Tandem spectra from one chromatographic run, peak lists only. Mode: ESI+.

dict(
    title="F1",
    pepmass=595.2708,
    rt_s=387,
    mz_values=np.array([331.1793,91.0509,593.3589,271.1626,433.7391,350.0959,269.2095,287.1196,263.0565,369.1439,193.1229,319.2310,395.8947,480.0636]),
    intensity_values=np.array([999,645,645,620,620,607,594,594,582,569,556,531,531,531])
)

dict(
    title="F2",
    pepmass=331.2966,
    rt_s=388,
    mz_values=np.array([272.2398,316.2976,176.1423,302.2783,107.0726,129.0757,211.0979,303.2764,119.0832,155.0887,109.1019,231.1964,118.0602,136.1226]),
    intensity_values=np.array([999,940,842,695,559,548,519,519,509,509,500,490,470,460])
)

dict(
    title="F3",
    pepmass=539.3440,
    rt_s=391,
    mz_values=np.array([537.3468,537.3087,267.2054,289.1555,273.1434,307.1587,313.2643,201.1693,329.0972,90.0266,295.2409,203.1371,117.0662,133.0943]),
    intensity_values=np.array([999,830,615,599,592,561,553,530,507,492,438,430,423,423])
)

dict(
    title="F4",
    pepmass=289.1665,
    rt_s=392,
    mz_values=np.array([131.0010,106.0619,177.0250,131.0798,141.0835,94.0785,130.9664,118.0301,206.0363,261.2074,122.0995,99.9771,233.0888,115.0008]),
    intensity_values=np.array([999,463,429,327,327,316,305,293,293,293,288,282,282,277])
)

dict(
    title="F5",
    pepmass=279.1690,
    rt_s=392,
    mz_values=np.array([149.0215,224.1202,195.0844,106.0668,47.9342,137.9707,187.0969,150.0882,197.0765,213.9795,246.2291,262.1507,119.0812,133.0777]),
    intensity_values=np.array([999,797,670,445,358,323,323,312,312,306,300,300,289,283])
)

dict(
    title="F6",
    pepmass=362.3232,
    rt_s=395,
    mz_values=np.array([316.2983,129.0693,344.2882,342.3055,342.2801,298.2479,317.3017,193.9874,272.2330,314.2762,288.2761,194.0983,202.1552,360.3401]),
    intensity_values=np.array([999,256,238,233,214,204,196,177,172,172,166,161,159,159])
)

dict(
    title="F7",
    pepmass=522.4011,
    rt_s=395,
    mz_values=np.array([236.1489,438.2787,256.1562,504.3575,184.0722,211.8422,213.1362,185.0906,328.2853,137.0629,435.2962,436.3017,487.2217,256.2932]),
    intensity_values=np.array([999,397,391,360,335,329,310,298,298,292,292,292,292,285])
)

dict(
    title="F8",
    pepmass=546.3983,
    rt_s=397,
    mz_values=np.array([184.0702,104.1047,236.1442,468.8452,225.9906,435.1508,460.8292,235.1293,501.3194,308.1561,249.1048,271.1285,280.0717,159.0326]),
    intensity_values=np.array([999,494,405,300,289,279,279,258,252,247,242,242,231,226])
)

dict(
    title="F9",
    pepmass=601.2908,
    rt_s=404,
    mz_values=np.array([332.2279,493.2370,477.9653,310.2596,294.0179,521.8149,286.3013,326.9055,422.4036,222.1413,211.1533,258.2885,418.3798,401.2842]),
    intensity_values=np.array([999,718,707,682,621,621,585,585,585,572,560,560,560,536])
)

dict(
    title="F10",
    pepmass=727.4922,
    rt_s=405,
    mz_values=np.array([685.2166,637.5438,683.3943,415.3892,380.1361,636.0872,209.0992,418.1971,655.5299,478.2486,193.1596,233.1621,403.1527,512.1354]),
    intensity_values=np.array([999,866,816,782,765,749,732,732,732,699,682,682,682,682])
)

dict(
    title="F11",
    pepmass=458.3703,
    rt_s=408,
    mz_values=np.array([286.1992,342.2629,230.1355,343.2779,101.9772,340.2717,172.1364,158.1161,171.0562,343.2533,252.9709,259.2265,409.8619,439.4128]),
    intensity_values=np.array([999,701,679,309,225,221,214,210,210,210,202,202,202,202])
)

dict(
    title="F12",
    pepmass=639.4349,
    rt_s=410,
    mz_values=np.array([196.1138,296.1684,158.0877,558.7323,371.2089,303.1556,412.1902,122.8816,414.7966,533.2708,376.8056,614.2845,295.1827,339.1858]),
    intensity_values=np.array([999,929,802,774,745,731,731,689,675,675,647,647,619,619])
)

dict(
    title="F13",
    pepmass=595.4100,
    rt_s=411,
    mz_values=np.array([104.1116,509.1847,586.9559,301.9995,293.1736,363.2453,513.2438,221.0689,414.0028,121.1054,327.2440,178.1092,300.1967,345.0727]),
    intensity_values=np.array([999,899,799,742,728,714,671,642,642,628,628,614,614,614])
)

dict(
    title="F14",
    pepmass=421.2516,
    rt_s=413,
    mz_values=np.array([419.2727,221.0496,389.2020,162.1298,419.1879,107.0707,321.1277,391.2042,97.1064,259.1401,390.2037,136.9255,245.1311,105.0675]),
    intensity_values=np.array([999,360,318,248,245,238,220,217,210,203,185,182,182,175])
)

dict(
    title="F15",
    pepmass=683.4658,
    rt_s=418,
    mz_values=np.array([270.3192,419.1753,413.2633,227.1956,358.1542,376.2582,347.1841,389.2951,313.1031,283.1151,433.2192,534.2748,325.2638,656.4587]),
    intensity_values=np.array([999,916,702,642,630,606,571,571,535,523,511,511,500,500])
)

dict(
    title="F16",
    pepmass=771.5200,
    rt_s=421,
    mz_values=np.array([399.2297,609.2932,349.1406,521.2061,612.7321,184.0712,769.5445,573.3316,175.1071,291.2398,387.1688,371.1517,395.1005,424.8331]),
    intensity_values=np.array([999,881,830,762,762,728,728,695,677,677,677,661,643,643])
)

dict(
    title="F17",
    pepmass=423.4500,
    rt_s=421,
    mz_values=np.array([140.1418,309.2037,111.1072,391.1986,252.1392,203.1073,164.9169,220.9357,138.0738,192.0932,307.1399,282.1174,61.0670,135.1080]),
    intensity_values=np.array([999,373,290,266,252,247,243,243,233,233,224,219,215,215])
)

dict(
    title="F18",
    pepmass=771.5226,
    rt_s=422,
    mz_values=np.array([375.2461,430.7357,348.2816,445.2856,361.1009,321.0942,360.8589,175.1332,326.1607,177.1063,362.9831,493.3294,377.2419,395.1830]),
    intensity_values=np.array([999,792,727,701,662,623,623,610,610,597,584,584,571,571])
)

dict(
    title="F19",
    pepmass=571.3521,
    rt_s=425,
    mz_values=np.array([301.1394,293.1682,291.2334,294.1777,302.1473,270.3159,317.2077,195.0058,363.2788,443.1795,121.0614,291.1611,211.1154,335.2782]),
    intensity_values=np.array([999,625,303,195,186,148,141,134,129,122,118,115,113,113])
)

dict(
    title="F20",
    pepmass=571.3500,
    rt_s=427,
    mz_values=np.array([293.1725,301.1404,291.2367,294.1667,133.0832,541.8682,292.2492,221.1960,181.0912,239.1414,104.1372,271.3147,221.1427,175.1017]),
    intensity_values=np.array([999,458,334,264,258,175,172,165,162,162,159,159,156,153])
)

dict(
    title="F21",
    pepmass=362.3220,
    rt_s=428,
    mz_values=np.array([302.2813,303.2824,346.3109,218.1891,106.0638,362.3274,316.2913,260.2350,360.3287,118.0408,330.2769,250.1136,121.0964,123.0889]),
    intensity_values=np.array([999,354,214,165,148,148,146,136,125,116,116,106,104,104])
)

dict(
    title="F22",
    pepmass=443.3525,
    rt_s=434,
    mz_values=np.array([409.2440,213.0218,415.2132,410.2430,320.1537,181.1154,370.2203,251.1667,377.3578,330.1524,376.0026,157.0135,119.0813,340.6611]),
    intensity_values=np.array([999,588,510,468,432,397,390,382,382,375,368,354,347,347])
)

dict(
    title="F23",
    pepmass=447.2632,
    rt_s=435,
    mz_values=np.array([415.2149,417.2133,431.2647,445.3445,418.2238,337.2769,438.3076,336.1548,106.0674,362.1780,251.1349,330.3293,360.1716,244.1099]),
    intensity_values=np.array([999,627,422,222,203,200,191,189,180,177,155,152,152,149])
)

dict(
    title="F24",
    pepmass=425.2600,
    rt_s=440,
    mz_values=np.array([391.2121,393.2129,392.2171,394.2167,313.2689,364.2043,350.1972,268.0915,189.1822,366.2012,172.9901,270.8480,211.1700,225.1111]),
    intensity_values=np.array([999,839,809,320,227,216,212,173,149,138,130,117,110,110])
)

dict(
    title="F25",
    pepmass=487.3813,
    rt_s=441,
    mz_values=np.array([485.3421,389.3598,123.0777,161.0970,149.0995,207.1144,320.8903,175.1171,383.2922,177.0954,190.1526,317.1611,385.8488,472.1941]),
    intensity_values=np.array([999,537,409,402,376,342,342,328,328,322,322,322,322,322])
)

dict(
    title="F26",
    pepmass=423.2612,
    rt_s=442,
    mz_values=np.array([391.2149,392.2211,393.2116,394.2232,364.2067,421.2177,252.0788,294.1370,310.1366,338.1620,295.1278,258.8996,367.1129,366.1918]),
    intensity_values=np.array([999,360,360,186,177,131,123,118,114,114,107,99,97,95])
)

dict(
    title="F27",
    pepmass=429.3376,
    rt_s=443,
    mz_values=np.array([395.2226,284.0157,282.1838,313.3732,391.2834,303.2144,369.3413,289.2386,242.1838,102.9826,199.1440,309.2014,106.0633,165.0547]),
    intensity_values=np.array([999,890,828,828,812,781,781,765,749,734,734,734,718,703])
)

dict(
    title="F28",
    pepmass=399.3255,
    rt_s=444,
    mz_values=np.array([366.4035,162.1244,156.0768,296.2376,325.2622,184.1127,286.3161,365.2975,311.2993,224.2044,365.2462,285.1199,159.1176,94.0629]),
    intensity_values=np.array([999,664,580,580,566,496,475,433,426,391,391,377,370,363])
)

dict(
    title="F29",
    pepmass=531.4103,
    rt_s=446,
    mz_values=np.array([473.2983,472.3455,447.2862,474.3124,298.1542,393.1748,529.3217,215.1219,164.9138,309.2331,341.1415,425.2748,153.0923,471.3986]),
    intensity_values=np.array([999,342,337,337,282,272,272,266,255,255,255,255,244,244])
)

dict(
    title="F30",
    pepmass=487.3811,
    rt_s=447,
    mz_values=np.array([384.3337,293.1340,322.2290,155.0069,159.2005,218.1865,145.0998,147.1110,305.1789,203.1380,251.1377,291.2050,360.1291,427.2929]),
    intensity_values=np.array([999,878,863,848,787,787,757,727,727,696,696,696,696,681])
)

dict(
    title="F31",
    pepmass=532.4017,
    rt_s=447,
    mz_values=np.array([532.3987,473.2892,95.8745,529.3886,349.1683,289.1436,309.1976,99.0795,245.1182,529.3364,483.3491,216.0983,263.1222,262.1279]),
    intensity_values=np.array([999,885,390,349,291,286,286,276,276,271,265,260,255,245])
)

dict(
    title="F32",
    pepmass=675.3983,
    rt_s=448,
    mz_values=np.array([349.1761,350.1774,390.2993,388.2447,305.1291,311.2492,107.0826,351.1938,349.2945,379.1974,363.1808,557.1813,149.0903,671.9537]),
    intensity_values=np.array([999,506,468,316,282,253,232,232,228,228,219,215,211,211])
)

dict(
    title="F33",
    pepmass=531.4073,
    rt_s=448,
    mz_values=np.array([495.8266,364.8593,267.1895,276.1716,415.3728,123.0406,126.0236,529.4724,205.1149,195.0646,205.1804,219.0965,251.1293,287.1746]),
    intensity_values=np.array([999,843,827,796,765,749,749,749,734,702,686,671,671,671])
)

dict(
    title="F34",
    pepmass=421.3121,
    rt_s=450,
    mz_values=np.array([419.2795,250.1427,343.3113,419.1906,403.2764,360.3340,391.2141,120.0818,302.2936,167.1455,216.1807,375.3353,386.2724,227.0602]),
    intensity_values=np.array([999,600,584,483,427,331,326,314,314,298,298,292,292,286])
)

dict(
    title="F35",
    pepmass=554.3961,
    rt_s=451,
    mz_values=np.array([286.3067,290.2066,289.1441,381.2152,311.2630,350.6594,157.1048,551.2676,397.3347,181.0859,227.1200,244.1816,474.8373,374.7800]),
    intensity_values=np.array([999,825,716,684,662,651,640,619,597,575,564,564,564,554])
)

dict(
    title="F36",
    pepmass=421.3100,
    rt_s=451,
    mz_values=np.array([250.1418,419.2775,309.1246,403.2701,369.3219,391.2253,136.0790,392.2470,111.0106,304.2640,331.2091,138.1366,361.7293,148.1124]),
    intensity_values=np.array([999,506,462,450,382,364,345,345,339,333,327,321,321,314])
)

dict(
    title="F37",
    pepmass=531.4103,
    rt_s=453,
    mz_values=np.array([362.2327,385.2087,209.1046,431.3102,152.0085,121.0987,309.1595,326.2003,350.3238,125.0622,380.2169,484.4048,315.2046,117.0870]),
    intensity_values=np.array([999,981,963,963,946,928,928,875,875,856,856,856,839,821])
)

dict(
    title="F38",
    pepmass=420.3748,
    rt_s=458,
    mz_values=np.array([344.3286,93.0583,359.3383,136.0861,106.0653,345.3372,154.0894,241.0816,418.2911,244.9476,162.1291,246.2269,208.1879,359.4016]),
    intensity_values=np.array([999,894,837,772,755,747,617,585,495,471,430,422,414,414])
)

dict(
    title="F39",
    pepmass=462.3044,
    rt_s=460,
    mz_values=np.array([430.2444,402.2625,459.3269,237.1117,153.0536,190.1261,371.7046,138.0951,223.0237,350.2876,348.1526,162.1352,251.9911,262.1161]),
    intensity_values=np.array([999,794,768,679,666,666,666,653,640,640,615,602,602,602])
)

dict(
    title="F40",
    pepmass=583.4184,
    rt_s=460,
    mz_values=np.array([261.1888,581.3092,302.2165,401.3129,581.3416,239.1911,452.3328,267.1736,229.1196,254.8872,428.7565,429.2759,280.9623,312.1352]),
    intensity_values=np.array([999,775,707,651,617,606,584,561,550,550,539,539,528,528])
)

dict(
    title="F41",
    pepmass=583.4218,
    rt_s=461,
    mz_values=np.array([302.2083,303.2233,186.1252,215.1436,305.6674,356.6794,337.2140,301.1362,128.1127,225.1134,299.6942,208.1366,581.3217,341.1815]),
    intensity_values=np.array([999,539,460,362,355,343,337,325,313,313,313,306,300,294])
)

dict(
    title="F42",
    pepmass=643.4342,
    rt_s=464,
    mz_values=np.array([341.1767,342.1850,643.4246,374.2833,392.3147,641.3567,369.2903,343.1876,641.3934,388.2461,295.1281,390.3003,487.1778,363.3110]),
    intensity_values=np.array([999,314,300,247,223,215,209,182,176,173,153,153,150,144])
)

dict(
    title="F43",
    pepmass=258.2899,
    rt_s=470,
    mz_values=np.array([148.1151,164.9707,158.0704,102.0937,106.0656,120.0813,256.2581,109.0982,93.0547,111.0800,197.1021,170.0972,134.0898,130.1230]),
    intensity_values=np.array([999,736,708,666,666,638,638,624,597,597,583,569,555,541])
)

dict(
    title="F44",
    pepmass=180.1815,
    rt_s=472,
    mz_values=np.array([148.1108,176.1365,106.0638,92.0514,107.0665,132.0984,164.1275,94.0667,112.8571,105.0611,149.1118,134.0708,120.0800,122.9122]),
    intensity_values=np.array([999,911,823,656,646,588,558,539,509,480,450,441,431,431])
)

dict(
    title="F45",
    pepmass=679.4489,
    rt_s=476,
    mz_values=np.array([677.4928,677.4152,158.9650,421.2297,211.0957,423.3128,323.1705,349.2129,676.4064,181.1022,204.0787,341.3010,354.2659,382.1919]),
    intensity_values=np.array([999,794,670,579,567,567,545,545,522,511,511,511,511,511])
)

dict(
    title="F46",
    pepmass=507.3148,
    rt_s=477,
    mz_values=np.array([505.3348,447.2772,197.0803,179.0724,444.3126,395.1621,239.0851,187.1436,504.3292,98.0976,416.3553,109.0980,121.0989,403.2527]),
    intensity_values=np.array([999,896,668,646,617,536,522,463,441,419,411,404,404,404])
)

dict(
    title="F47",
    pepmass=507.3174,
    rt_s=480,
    mz_values=np.array([197.0785,505.3399,507.3149,179.0697,239.0921,447.2668,262.1284,504.3235,180.1096,151.0750,392.2056,344.2030,367.1857,332.1988]),
    intensity_values=np.array([999,890,803,440,440,434,380,364,353,310,288,282,277,271])
)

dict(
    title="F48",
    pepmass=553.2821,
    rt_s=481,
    mz_values=np.array([551.3744,363.2757,544.2758,498.4849,137.0700,332.7289,121.0682,233.2289,351.9840,173.1347,161.0950,185.0663,360.0130,260.2018]),
    intensity_values=np.array([999,438,430,394,387,379,365,365,358,350,343,343,343,336])
)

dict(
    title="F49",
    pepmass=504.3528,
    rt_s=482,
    mz_values=np.array([501.3703,445.3116,163.1147,197.0788,502.3756,179.0697,236.1278,444.3115,457.2644,332.1862,254.1288,135.0825,249.1063,206.1184]),
    intensity_values=np.array([999,575,433,420,376,362,362,358,340,336,314,305,261,252])
)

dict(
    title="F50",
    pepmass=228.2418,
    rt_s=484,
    mz_values=np.array([106.0656,207.0320,188.1195,148.9518,130.0798,173.1216,113.9533,201.0193,133.0981,184.1144,204.1781,212.1669,226.0955,140.9891]),
    intensity_values=np.array([999,361,347,326,319,319,305,305,298,298,298,298,298,291])
)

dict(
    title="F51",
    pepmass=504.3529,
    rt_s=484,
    mz_values=np.array([444.3090,254.1320,236.1248,502.3525,197.0793,218.1192,181.1138,190.1194,207.0979,447.2702,217.1089,501.3758,502.3161,332.1736]),
    intensity_values=np.array([999,850,633,605,548,531,462,445,405,399,394,342,342,337])
)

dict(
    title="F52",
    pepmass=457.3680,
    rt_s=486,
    mz_values=np.array([139.0788,256.1464,109.0688,144.0828,242.8304,111.1175,115.0734,263.1992,313.2148,298.2510,121.1097,259.2360,359.3708,291.2427]),
    intensity_values=np.array([999,949,915,915,898,864,864,847,847,830,813,813,813,796])
)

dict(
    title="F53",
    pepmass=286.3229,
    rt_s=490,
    mz_values=np.array([154.0374,172.0903,106.0698,185.0689,204.1780,176.1408,190.1532,272.0556,207.1172,109.0995,92.0509,153.0533,119.0791,132.9787]),
    intensity_values=np.array([999,982,964,913,879,844,844,844,810,792,775,775,758,758])
)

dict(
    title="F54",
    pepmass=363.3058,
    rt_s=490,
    mz_values=np.array([179.1407,123.0786,106.0643,180.1478,193.1607,161.1353,137.1038,165.1264,150.1030,163.1426,232.2055,361.2328,109.0637,121.0988]),
    intensity_values=np.array([999,546,349,317,289,285,233,233,229,221,221,221,213,213])
)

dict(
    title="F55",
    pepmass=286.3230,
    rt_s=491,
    mz_values=np.array([260.2341,121.0880,162.1300,228.2315,135.1173,93.0551,282.1945,147.1042,169.0889,215.0002,155.0842,137.1213,237.0410,251.1353]),
    intensity_values=np.array([999,539,529,529,519,509,509,500,500,500,460,450,450,450])
)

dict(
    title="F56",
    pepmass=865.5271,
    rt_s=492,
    mz_values=np.array([553.2549,554.2607,555.2516,556.2573,421.2527,556.2894,535.3327,510.5586,378.2641,435.3133,443.2392,511.1991,557.2615,410.7131]),
    intensity_values=np.array([999,346,109,79,69,68,67,64,62,62,59,59,59,58])
)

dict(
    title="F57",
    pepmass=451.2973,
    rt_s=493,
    mz_values=np.array([420.2473,419.2466,421.2520,449.2149,339.2924,103.0211,173.0535,330.2610,285.0804,209.0876,340.2955,109.1050,363.3060,180.0910]),
    intensity_values=np.array([999,668,643,410,381,272,272,267,262,257,257,247,247,242])
)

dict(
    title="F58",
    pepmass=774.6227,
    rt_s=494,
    mz_values=np.array([421.2531,422.2660,376.3146,462.3389,423.2599,375.3020,418.3023,455.2821,441.7767,380.2787,527.4077,465.2613,197.0540,377.2843]),
    intensity_values=np.array([999,419,350,242,209,194,188,182,176,153,150,147,141,141])
)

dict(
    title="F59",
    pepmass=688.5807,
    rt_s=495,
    mz_values=np.array([376.3194,377.3190,335.2198,378.3152,575.3289,291.1609,377.2714,651.4476,379.2121,630.3932,336.2248,307.2060,174.0916,411.2647]),
    intensity_values=np.array([999,490,135,133,121,107,107,107,100,100,99,94,90,88])
)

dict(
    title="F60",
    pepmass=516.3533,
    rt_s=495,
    mz_values=np.array([266.1370,344.1889,404.2015,248.1264,456.3030,202.1178,220.1355,429.3759,107.9741,175.1121,333.1787,286.0689,111.0735,354.7710]),
    intensity_values=np.array([999,968,769,735,589,383,383,295,264,253,233,218,211,199])
)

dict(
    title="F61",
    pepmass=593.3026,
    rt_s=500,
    mz_values=np.array([591.3760,590.3709,591.3514,234.1412,534.2316,265.1433,530.8464,207.0919,373.2746,294.1336,565.2747,127.1139,186.1778,397.1519]),
    intensity_values=np.array([999,787,668,342,331,290,285,280,280,274,274,269,264,248])
)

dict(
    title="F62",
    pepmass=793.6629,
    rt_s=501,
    mz_values=np.array([221.1740,250.1780,362.2992,236.1551,351.2080,408.3071,222.1772,404.1966,406.2890,178.1199,150.0851,206.1531,266.1741,89.9115]),
    intensity_values=np.array([999,959,430,397,339,335,310,299,292,281,251,251,230,219])
)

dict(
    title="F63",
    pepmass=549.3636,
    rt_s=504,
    mz_values=np.array([489.3146,377.1931,295.1900,547.3693,378.2271,276.1578,437.2092,225.0773,313.1962,419.1986,258.1473,331.2149,322.1624,547.3287]),
    intensity_values=np.array([999,645,557,500,484,453,422,401,395,380,349,312,307,297])
)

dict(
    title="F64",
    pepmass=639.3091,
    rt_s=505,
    mz_values=np.array([552.2701,637.3944,553.2783,607.2407,636.3690,142.0902,551.2682,234.8822,184.9904,509.5125,166.1255,226.9432,334.9799,387.2549]),
    intensity_values=np.array([999,799,781,726,717,518,509,500,472,472,463,454,445,445])
)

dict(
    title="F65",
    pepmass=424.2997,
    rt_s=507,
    mz_values=np.array([204.1024,176.1056,222.1079,331.2153,296.1951,295.1919,421.2187,203.1404,309.1480,162.1266,378.2467,313.2002,153.0527,121.1015]),
    intensity_values=np.array([999,980,952,943,934,859,635,551,541,532,504,486,476,458])
)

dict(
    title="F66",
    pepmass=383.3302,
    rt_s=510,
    mz_values=np.array([295.1897,313.1997,201.0835,123.1175,129.0960,153.0528,130.0703,242.0922,216.9386,201.1625,230.9992,267.1430,119.0874,133.1002]),
    intensity_values=np.array([999,636,575,565,535,525,505,505,494,484,484,484,464,464])
)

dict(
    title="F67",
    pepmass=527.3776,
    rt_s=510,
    mz_values=np.array([225.0709,179.0662,525.3363,226.0774,265.1266,190.1060,468.4043,230.1983,121.0612,150.0952,525.3866,191.1447,208.0722,291.6872]),
    intensity_values=np.array([999,467,346,315,257,218,210,206,198,198,198,190,187,187])
)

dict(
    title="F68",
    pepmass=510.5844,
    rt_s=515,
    mz_values=np.array([492.5478,493.5453,508.5389,286.3031,268.2908,265.1886,177.1698,354.1338,456.2724,258.2758,169.0290,123.1186,249.1013,231.1388]),
    intensity_values=np.array([999,844,545,480,467,376,370,363,363,357,344,338,338,331])
)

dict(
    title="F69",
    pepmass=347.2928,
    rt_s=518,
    mz_values=np.array([340.7992,220.1616,344.3636,278.8809,305.2461,223.1783,291.2299,264.7035,291.1246,294.2180,338.2732,327.2877,134.0957,234.1693]),
    intensity_values=np.array([999,759,733,706,706,693,693,679,679,679,679,666,653,653])
)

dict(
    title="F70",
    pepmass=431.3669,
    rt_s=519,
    mz_values=np.array([275.1508,264.1274,370.3387,288.1235,135.1151,319.2253,165.0884,364.1909,429.3433,160.9866,338.2450,235.0931,395.3028,347.2209]),
    intensity_values=np.array([999,909,864,850,790,775,745,745,730,716,716,701,701,686])
)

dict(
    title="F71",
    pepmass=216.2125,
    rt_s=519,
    mz_values=np.array([93.0548,188.1400,173.1216,177.0668,135.1101,144.0853,174.1261,152.0381,129.8324,176.1407,211.0695,184.1468,189.1227,202.1571]),
    intensity_values=np.array([999,511,413,406,398,390,353,346,338,338,338,330,330,330])
)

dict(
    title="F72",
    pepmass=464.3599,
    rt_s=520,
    mz_values=np.array([250.1378,376.3307,123.0803,289.2559,149.0903,181.0806,233.1346,164.1152,359.2466,377.1652,315.2615,352.2133,401.2683,137.1352]),
    intensity_values=np.array([999,500,422,415,394,380,380,373,373,373,366,352,352,345])
)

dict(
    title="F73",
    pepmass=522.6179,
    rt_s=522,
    mz_values=np.array([481.2424,520.3629,480.2700,519.3943,121.1098,283.3303,282.3078,241.1957,181.0430,227.9397,264.1140,205.1969,244.1567,245.1561]),
    intensity_values=np.array([999,442,375,353,303,292,287,276,270,270,270,265,265,265])
)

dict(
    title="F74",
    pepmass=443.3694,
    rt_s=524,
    mz_values=np.array([441.3528,399.2514,147.1188,105.0758,441.4164,165.0909,178.1334,292.2362,148.1152,279.1503,282.1479,274.1547,153.0585,96.0796]),
    intensity_values=np.array([999,170,144,137,137,125,125,125,122,122,122,120,118,115])
)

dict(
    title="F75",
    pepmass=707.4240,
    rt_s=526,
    mz_values=np.array([399.2888,177.1196,455.2486,349.2761,375.2500,177.1646,123.0360,108.0816,225.1086,305.2349,179.1118,197.1603,356.1106,367.3075]),
    intensity_values=np.array([999,965,914,880,880,829,812,795,795,779,762,762,762,762])
)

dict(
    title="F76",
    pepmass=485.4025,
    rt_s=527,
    mz_values=np.array([191.1058,482.5327,221.1573,483.5237,288.2646,159.1102,193.0873,197.1184,107.0886,227.2488,297.2241,431.3456,203.0559,120.0802]),
    intensity_values=np.array([999,807,576,528,490,480,471,471,461,461,461,461,451,432])
)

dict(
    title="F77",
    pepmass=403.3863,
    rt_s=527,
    mz_values=np.array([106.0649,374.3521,176.1397,371.3389,344.3295,330.3111,275.2501,260.2423,345.3289,246.2170,261.2470,356.3397,70.0693,401.2857]),
    intensity_values=np.array([999,690,674,617,601,560,552,544,544,520,520,512,487,479])
)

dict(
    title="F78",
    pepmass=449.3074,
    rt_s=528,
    mz_values=np.array([447.2860,286.3079,275.1071,193.0790,139.0083,170.1487,173.0480,292.1945,109.1000,139.1046,173.0742,232.1931,263.1216,153.0556]),
    intensity_values=np.array([999,512,478,461,418,401,401,401,384,384,384,384,376,367])
)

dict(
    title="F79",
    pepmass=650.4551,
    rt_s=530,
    mz_values=np.array([590.4012,396.2794,648.4485,568.4164,591.4081,647.3795,592.4002,293.1320,569.4416,296.2467,157.1079,612.9376,191.1807,231.2083]),
    intensity_values=np.array([999,892,778,770,770,614,606,524,516,491,467,450,426,426])
)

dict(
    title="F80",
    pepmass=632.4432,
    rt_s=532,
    mz_values=np.array([269.1013,629.4613,251.0916,269.1060,308.1505,569.3996,325.1627,630.3932,576.3667,572.4015,293.1741,234.0804,559.3014,209.0988]),
    intensity_values=np.array([999,743,697,689,673,673,658,604,589,581,565,542,495,488])
)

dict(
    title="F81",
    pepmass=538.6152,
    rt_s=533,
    mz_values=np.array([536.6063,520.5696,370.2575,328.7966,372.3516,281.1378,197.0789,237.0400,285.0694,166.1635,536.3027,124.1178,277.0910,135.0404]),
    intensity_values=np.array([999,374,363,335,335,295,289,289,289,284,284,278,278,261])
)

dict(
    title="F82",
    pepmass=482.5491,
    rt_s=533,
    mz_values=np.array([151.1480,147.0868,464.5169,97.1036,363.2555,399.2045,104.1085,179.0688,261.1802,225.0664,257.2269,109.0977,336.2733,236.1614]),
    intensity_values=np.array([999,964,781,609,585,574,551,551,551,540,540,528,528,517])
)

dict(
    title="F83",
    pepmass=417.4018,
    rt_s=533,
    mz_values=np.array([106.0648,385.3578,162.1359,204.1730,302.2787,274.2502,190.1518,316.2971,415.2458,254.1525,358.3497,345.1862,182.0939,349.1878]),
    intensity_values=np.array([999,701,529,523,505,500,428,410,399,369,351,345,339,339])
)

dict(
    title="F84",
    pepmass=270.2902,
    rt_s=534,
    mz_values=np.array([109.0997,98.0918,121.1011,196.1075,107.0842,125.0729,182.1044,135.1166,111.0770,145.9615,224.1444,139.1065,190.8942,210.2337]),
    intensity_values=np.array([999,940,599,599,564,564,470,458,447,447,447,435,423,423])
)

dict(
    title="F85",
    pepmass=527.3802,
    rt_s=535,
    mz_values=np.array([207.0622,225.0758,525.5789,183.0646,161.0587,525.3449,179.0696,167.0675,510.4993,185.0800,525.8555,142.9521,197.0798,334.7636]),
    intensity_values=np.array([999,902,682,506,449,370,357,339,304,277,246,242,238,233])
)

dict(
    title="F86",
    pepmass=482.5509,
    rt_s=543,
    mz_values=np.array([254.2834,258.2720,125.0979,255.2907,109.0999,226.2581,286.3217,465.5209,480.3307,123.1150,464.5247,256.9595,234.1233,299.3075]),
    intensity_values=np.array([999,521,444,427,406,393,384,359,324,308,303,239,231,231])
)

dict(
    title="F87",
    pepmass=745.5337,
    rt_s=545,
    mz_values=np.array([686.4823,743.5167,742.5120,477.3225,478.3306,324.1231,685.4152,685.4720,663.5031,158.9626,195.1454,389.2007,563.2356,171.0617]),
    intensity_values=np.array([999,845,690,654,618,582,554,545,536,491,481,472,463,454])
)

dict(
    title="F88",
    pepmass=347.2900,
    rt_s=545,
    mz_values=np.array([324.2740,268.2102,213.1540,337.2632,345.2358,282.2192,261.2049,55.8903,345.1823,221.1254,184.1228,144.0760,270.2175,143.0806]),
    intensity_values=np.array([999,867,784,726,619,595,537,512,512,503,479,471,471,454])
)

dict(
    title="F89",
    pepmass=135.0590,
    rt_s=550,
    mz_values=np.array([121.0855,120.0800,106.0633,105.0385]),
    intensity_values=np.array([999,442,381,336])
)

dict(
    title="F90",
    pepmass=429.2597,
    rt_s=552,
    mz_values=np.array([222.9966,204.9817,317.1005,429.2587,240.9984,371.0125,160.9884,176.9989,371.1363,372.0829,223.1089,314.1554,97.0670,123.0800]),
    intensity_values=np.array([999,696,563,458,397,386,304,304,304,270,265,265,260,260])
)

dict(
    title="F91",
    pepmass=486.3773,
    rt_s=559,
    mz_values=np.array([374.2298,483.5349,375.2372,262.1058,484.5344,244.0956,371.2903,255.2877,212.1527,259.2833,466.5255,283.3260,465.5223,254.2846]),
    intensity_values=np.array([999,366,237,134,113,69,52,50,46,46,46,43,43,43])
)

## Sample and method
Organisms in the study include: Acropora, Porites
Mass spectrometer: maXis
Study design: Coral holobionts on remote reef islands were sampled along transects across the interface with competing algae or other corals. Samples A to E run from coral, through the interaction zone, into the competitor. The study tests how self versus non-self interactions change the coral metabolome.
Material: coral or algae tissue disc
Transect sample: D
Extract: 70% methanol
Setting: Starbuck island
Method: maXis qTOF positive mode
Study: Southern Line Islands Coral Interactions metabolome
